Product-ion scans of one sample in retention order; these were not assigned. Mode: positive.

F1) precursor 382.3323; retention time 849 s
84.0836 ... 18%
88.1165 ... 97%
102.1296 ... 44%
103.1306 ... 11%
171.0781 ... 7%
213.1181 ... 14%
322.0529 ... 20%
322.0909 ... 100%
365.1414 ... 21%
382.3272 ... 49%

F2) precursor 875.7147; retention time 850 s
575.5029 ... 57%
576.5056 ... 100%
577.5170 ... 41%
578.5218 ... 70%
601.5167 ... 44%
602.5209 ... 86%
603.5325 ... 8%
604.5367 ... 17%
858.7598 ... 15%
875.7074 ... 10%

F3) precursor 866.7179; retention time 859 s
88.1144 ... 2%
565.5129 ... 9%
566.5212 ... 6%
567.5297 ... 8%
577.5194 ... 4%
578.5175 ... 6%
579.5313 ... 19%
592.5363 ... 9%
593.5432 ... 12%
866.7285 ... 100%

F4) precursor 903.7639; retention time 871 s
601.5170 ... 5%
602.5203 ... 11%
603.5327 ... 53%
604.5363 ... 100%
605.5469 ... 6%
606.5508 ... 9%
886.7915 ... 6%

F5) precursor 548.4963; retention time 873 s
88.1111 ... 7%
107.0495 ... 21%
149.0591 ... 36%
163.1089 ... 9%
167.0707 ... 17%
419.3511 ... 78%
468.3869 ... 5%
475.4141 ... 100%
531.4775 ... 11%
548.4968 ... 96%

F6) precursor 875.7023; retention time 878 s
575.5020 ... 57%
576.5047 ... 100%
577.5165 ... 41%
578.5198 ... 70%
601.5170 ... 44%
602.5208 ... 88%
603.5329 ... 8%
604.5358 ... 16%
858.7579 ... 16%
875.7073 ... 13%

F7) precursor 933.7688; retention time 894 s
603.5341 ... 23%
604.5383 ... 37%
605.5417 ... 18%
606.5446 ... 25%
631.5664 ... 14%
632.5654 ... 29%
633.5773 ... 54%
634.5845 ... 100%
851.6995 ... 22%
851.7246 ... 12%

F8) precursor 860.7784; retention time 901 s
561.4867 ... 16%
563.5020 ... 23%
575.5011 ... 14%
577.5206 ... 2%
587.5007 ... 11%
589.5162 ... 6%
601.5192 ... 11%
603.5294 ... 7%
843.7367 ... 4%
860.7671 ... 100%

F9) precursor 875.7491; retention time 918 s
575.5016 ... 56%
576.5053 ... 100%
577.5177 ... 38%
578.5211 ... 69%
601.5156 ... 44%
602.5207 ... 88%
603.5339 ... 8%
604.5367 ... 16%
858.7612 ... 16%

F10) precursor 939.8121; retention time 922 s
59.0633 ... 3%
617.5011 ... 2%
854.7255 ... 22%
857.7412 ... 6%
879.7404 ... 8%
881.7554 ... 38%
895.7403 ... 3%
939.8141 ... 100%

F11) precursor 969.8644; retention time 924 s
59.0646 ... 1%
88.1130 ... 5%
853.7183 ... 5%
884.7461 ... 5%
884.7788 ... 15%
909.7833 ... 8%
911.8076 ... 3%
969.8565 ... 100%

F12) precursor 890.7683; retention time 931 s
577.5191 ... 17%
589.5145 ... 10%
590.5204 ... 7%
591.5326 ... 100%
593.5436 ... 5%
603.5311 ... 44%
605.5443 ... 8%
617.5457 ... 19%

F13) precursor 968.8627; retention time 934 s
88.1139 ... 6%
823.6838 ... 4%
825.6946 ... 5%
881.7547 ... 5%
883.7651 ... 63%
908.7553 ... 6%
908.7818 ... 8%
910.7822 ... 16%
924.7556 ... 3%
968.8528 ... 100%

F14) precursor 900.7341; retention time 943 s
599.5017 ... 4%
601.5172 ... 100%
603.5317 ... 52%
883.7716 ... 14%

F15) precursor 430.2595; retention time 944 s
88.1152 ... 61%
102.1291 ... 100%
203.0636 ... 6%
240.9198 ... 10%
309.9215 ... 11%
310.0570 ... 7%
325.9129 ... 11%
325.9205 ... 19%
326.0760 ... 11%

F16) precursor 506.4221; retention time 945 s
88.1143 ... 46%
116.1437 ... 100%
471.2366 ... 6%

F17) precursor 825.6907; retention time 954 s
524.4741 ... 2%
551.5034 ... 23%
552.5063 ... 41%
825.6924 ... 100%

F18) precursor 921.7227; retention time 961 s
88.1138 ... 2%
853.7083 ... 1%
921.7282 ... 100%

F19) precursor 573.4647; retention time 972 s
59.0649 ... 13%
253.9890 ... 11%
267.0087 ... 8%
413.2542 ... 7%
455.2074 ... 7%
513.2133 ... 10%
513.2581 ... 10%
538.3445 ... 10%
555.3515 ... 18%
573.4651 ... 100%

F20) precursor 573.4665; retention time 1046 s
59.0642 ... 16%
522.2922 ... 12%
573.4697 ... 100%

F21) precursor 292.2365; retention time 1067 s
149.0639 ... 5%
172.0311 ... 4%
191.1145 ... 5%
208.1423 ... 8%
209.1606 ... 17%
221.1188 ... 5%
250.1407 ... 5%
250.1586 ... 13%
250.1952 ... 15%
292.2353 ... 100%

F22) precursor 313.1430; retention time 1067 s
91.0550 ... 82%
105.0316 ... 11%
149.0228 ... 100%
164.9108 ... 8%
187.0271 ... 6%
205.0874 ... 28%
226.8770 ... 5%
239.0604 ... 10%
269.0414 ... 13%

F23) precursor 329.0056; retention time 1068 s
80.9738 ... 9%
80.9777 ... 4%
98.9862 ... 86%
174.9927 ... 44%
176.9857 ... 9%
251.0053 ... 6%
252.9984 ... 51%
329.0025 ... 100%

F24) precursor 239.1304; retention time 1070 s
59.0505 ... 14%
77.0411 ... 22%
98.9786 ... 6%
105.0335 ... 74%
127.0518 ... 49%
163.0748 ... 100%
180.1315 ... 25%
197.0836 ... 26%

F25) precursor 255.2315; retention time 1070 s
55.0570 ... 38%
84.0792 ... 48%
153.0256 ... 26%
154.0827 ... 39%
172.1476 ... 28%
181.0808 ... 28%
211.1246 ... 64%
213.1293 ... 100%
214.1366 ... 26%
237.2171 ... 69%

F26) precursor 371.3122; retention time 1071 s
59.0622 ... 100%
59.0760 ... 13%
128.9576 ... 26%
199.1417 ... 5%
228.1479 ... 10%
267.0079 ... 27%
371.3106 ... 25%

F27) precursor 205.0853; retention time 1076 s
103.0102 ... 18%
118.0903 ... 75%
127.9583 ... 78%
145.0224 ... 31%
146.9177 ... 42%
160.9438 ... 22%
164.9164 ... 100%
169.9704 ... 34%
170.9701 ... 23%
187.9953 ... 36%

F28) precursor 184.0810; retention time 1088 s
82.9950 ... 12%
83.0016 ... 88%
101.0069 ... 66%
101.1072 ... 4%
124.0246 ... 78%
142.9475 ... 16%
143.0539 ... 100%
184.0832 ... 18%

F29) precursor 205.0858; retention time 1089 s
84.9993 ... 32%
102.9685 ... 20%
103.0069 ... 25%
105.0368 ... 20%
118.9418 ... 38%
145.0094 ... 54%
145.0253 ... 72%
187.0006 ... 34%
188.0936 ... 21%
205.0876 ... 100%

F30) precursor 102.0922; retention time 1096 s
58.0676 ... 6%
60.0478 ... 100%
60.0845 ... 15%
74.0993 ... 5%
102.0929 ... 95%

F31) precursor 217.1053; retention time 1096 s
54.9875 ... 3%
98.9766 ... 58%
158.0133 ... 55%
217.1089 ... 100%

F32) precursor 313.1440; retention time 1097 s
91.0561 ... 72%
121.0325 ... 6%
149.0241 ... 100%
205.0871 ... 21%
239.0600 ... 11%
252.9204 ... 11%
268.8905 ... 6%
294.9342 ... 25%
313.1437 ... 41%

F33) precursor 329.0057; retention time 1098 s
80.9769 ... 8%
98.9849 ... 100%
162.9308 ... 5%
174.9916 ... 64%
176.9881 ... 17%
251.0027 ... 19%
252.9962 ... 13%
253.0088 ... 5%
329.0086 ... 92%

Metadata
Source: Homo sapiens
Method: positive ion mode
Time: 7 days
Material: white adipose tissue
Dose: 1 uM
Title: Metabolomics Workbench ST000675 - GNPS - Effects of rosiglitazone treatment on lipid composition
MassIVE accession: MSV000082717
